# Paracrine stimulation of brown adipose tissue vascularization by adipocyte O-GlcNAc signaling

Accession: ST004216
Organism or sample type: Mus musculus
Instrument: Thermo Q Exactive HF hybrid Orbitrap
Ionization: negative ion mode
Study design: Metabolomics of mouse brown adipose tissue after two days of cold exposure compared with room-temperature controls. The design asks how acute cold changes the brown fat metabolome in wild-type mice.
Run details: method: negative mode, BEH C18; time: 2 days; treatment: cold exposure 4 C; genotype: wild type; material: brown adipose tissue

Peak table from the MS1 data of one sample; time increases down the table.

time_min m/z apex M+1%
2.69 288.9362 1.9e4 -
2.69 202.1085 1.8e4 -
2.70 209.9899 5.3e4 -
2.70 302.1178 2.0e4 23
2.70 179.0561 1.6e4 -
2.70 245.0599 1.4e4 -
2.72 241.0829 1.4e5 12
2.72 277.0594 5.8e4 11
2.72 304.0785 5.7e4 15
2.72 181.0718 1.4e4 -
2.72 287.0882 9.9e4 11
2.72 101.0244 9.8e4 -
2.72 991.2138 7.9e4 39
2.72 191.0198 6.0e4 -
2.72 1013.1957 1.5e4 -
2.73 172.9914 3.4e5 10
2.73 209.9900 9.4e4 -
2.73 158.0824 4.3e4 8
2.73 312.0757 1.5e4 -
2.73 145.0507 1.4e4 -
2.75 161.0457 9.1e4 -
2.75 187.0976 8.3e4 10
2.76 257.9688 3.2e4 -
2.77 341.0846 4.0e4 15
2.77 178.0510 7.1e4 -
2.78 138.0561 7.2e4 -
2.79 158.9787 1.1e5 -
2.79 129.0558 4.9e4 -
2.80 112.9857 1.1e5 3
2.80 137.0245 8.8e4 7
2.80 469.2777 2.4e4 22
2.81 87.0087 3.4e4 -
2.81 129.9759 2.7e4 -
2.81 296.0999 2.7e4 14
2.81 328.0451 1.6e4 -
2.81 103.0401 8.7e4 -
2.81 202.0179 3.0e4 -
2.85 112.9857 1.0e5 -
2.85 335.1546 3.8e4 -
2.86 326.1244 9.3e4 20
2.86 236.0927 3.0e4 17
2.86 180.0667 2.7e4 -
2.86 93.0346 2.4e4 -
2.87 191.9463 4.1e4 -
2.88 242.9433 2.3e4 -
2.88 265.1191 2.3e4 16
2.89 312.0949 2.6e5 11
2.89 134.0473 1.1e5 5
2.89 302.0660 1.0e5 10
2.89 329.0850 7.7e4 11
2.89 266.0892 3.1e4 15
2.90 251.0783 2.3e4 -
2.90 571.1313 2.1e4 21
2.91 685.1365 5.2e4 -
2.91 266.1031 2.9e4 9
2.92 406.0592 1.4e4 -
2.93 338.0718 6.2e4 16
2.93 296.1137 2.5e4 19
2.93 121.0815 2.2e4 -
2.93 294.9674 1.4e4 -
2.93 208.1073 3.1e4 -
2.93 165.0558 1.9e4 -
2.93 485.2095 1.7e4 30
2.93 355.0620 1.5e4 -
2.94 221.0930 1.3e5 11
2.94 276.1011 1.2e5 14
2.94 322.0942 2.2e4 -
2.94 404.1044 1.4e4 -
2.95 126.9051 7.4e4 -
2.95 501.1869 4.7e4 21
2.95 664.3041 4.1e4 34
2.95 648.3271 2.8e4 42
2.95 602.2789 2.1e4 24
2.95 438.2107 2.0e4 -
2.95 314.1720 1.8e4 -
2.97 439.2170 1.8e5 24
2.97 293.0913 1.5e5 13
2.97 417.2351 1.5e5 23
2.97 101.0244 1.1e5 -
2.97 103.0401 8.6e4 -
2.97 96.9696 8.6e4 -
2.97 266.0723 6.7e4 -
2.97 87.0087 3.9e4 -
2.97 455.1908 3.5e4 21
2.97 472.2180 2.6e4 -
2.97 264.0491 2.5e4 -
2.97 257.0487 2.3e4 -
2.97 268.0694 2.3e4 -
2.97 110.9758 2.2e4 -
2.97 328.0726 2.2e4 -
2.97 222.0261 1.9e4 -
2.97 277.1175 1.9e4 -
2.97 423.2432 1.8e4 -
2.97 208.3177 1.7e4 -
2.97 147.0977 1.3e4 -
2.98 124.0074 1.3e5 -
2.98 133.0143 9.6e4 -
2.98 191.0198 8.8e4 8
2.98 120.0757 8.5e4 -
2.98 116.9286 7.4e4 -
2.98 271.0755 7.4e4 13
2.98 121.0820 7.0e4 7
2.98 116.0506 5.3e4 -
2.98 231.0443 4.8e4 -
2.98 235.1086 3.5e4 -
2.98 146.0915 3.0e4 -
2.98 208.9849 2.5e4 -
2.98 416.2289 2.5e4 -
2.98 164.1242 2.3e4 -
2.98 180.0337 2.0e4 -
2.98 244.0904 1.6e4 -
2.98 412.2037 7.9e4 29
2.98 100.9336 4.1e4 -
2.98 308.0986 2.5e4 -
2.98 659.2728 2.4e4 40
2.98 207.9103 2.3e4 -
2.98 173.0092 2.0e4 -
2.98 206.1015 1.9e4 -
2.98 145.0507 1.7e4 -
2.98 643.2955 1.4e4 -
2.99 434.1856 1.0e5 26
2.99 374.0870 9.9e4 13
2.99 111.0200 3.7e4 -
2.99 301.1304 3.0e4 18
2.99 246.0439 2.8e4 -
2.99 496.1557 2.4e4 23
2.99 316.1513 2.3e4 -
2.99 355.2349 2.1e4 -
2.99 450.1594 1.8e4 30
2.99 548.1132 1.6e4 -
2.99 611.1384 1.5e4 -
2.99 112.9373 1.5e4 -
3.00 130.0874 1.7e5 -
3.00 276.0545 3.8e4 -
3.00 474.2201 1.4e4 -
3.00 234.0804 1.4e4 -
3.01 288.0599 8.9e4 11
3.01 116.0506 6.3e4 -
3.01 261.0409 3.7e4 16
3.01 204.0800 2.7e4 -
3.01 407.1723 2.4e4 36
3.01 142.0663 2.3e4 -
3.01 654.2418 1.5e4 -
3.02 130.9923 8.0e4 -
3.02 429.1543 6.9e4 23
3.02 296.9797 5.7e4 9
3.02 491.1244 2.5e4 -
3.02 223.0247 2.2e4 -
3.02 159.0929 1.5e4 -
3.02 323.0413 1.3e4 -
3.03 271.0698 8.3e4 12
3.03 320.0808 6.3e4 12
3.03 333.0404 5.6e4 14
3.03 433.1725 2.6e4 -
3.03 134.8948 2.2e4 -
3.03 317.0628 2.0e4 -
3.03 489.2307 1.5e4 -
3.03 401.0279 1.4e4 -
3.04 122.0248 1.3e5 -
3.04 227.0131 4.0e4 -
3.04 685.6379 2.8e4 20
3.05 130.0874 1.7e5 -
3.06 572.1152 3.5e4 25
3.07 145.9418 2.1e4 -
3.08 426.2356 1.9e4 -
3.10 281.1075 3.5e4 -
3.12 686.1446 8.7e4 26
3.12 96.9696 3.7e4 -
3.13 560.5914 9.9e4 36
3.13 161.0457 9.4e4 -
3.13 266.1031 3.9e4 14
3.14 725.1194 5.0e4 55
3.15 103.0401 7.8e4 -
3.15 204.0665 5.3e4 -
3.15 582.1913 5.0e4 23
3.15 179.0562 1.6e4 -
3.15 145.0507 1.6e4 -
3.16 87.0087 3.4e4 -
3.16 370.1667 2.4e4 20
3.17 421.2204 1.7e4 -
3.19 171.0122 4.3e4 10
3.19 172.0980 2.7e4 -
3.19 429.1101 5.2e4 16
3.19 99.9258 2.6e4 -
3.21 158.9786 1.1e5 -
3.21 371.1046 1.3e4 -
3.22 383.2410 1.3e4 -
3.23 216.1240 2.9e4 14
3.23 229.1555 1.6e4 -
3.23 220.0978 1.5e4 -
3.24 326.0629 5.4e4 14
3.24 263.0670 2.8e4 17
3.24 399.1442 1.6e4 -
3.24 299.0439 1.4e4 -
3.26 103.0401 7.9e4 -
3.26 186.1136 1.7e5 8
3.27 112.9857 1.3e5 -
3.28 168.9894 2.4e4 -
3.28 241.1193 2.2e4 -
3.28 74.0247 1.7e4 -
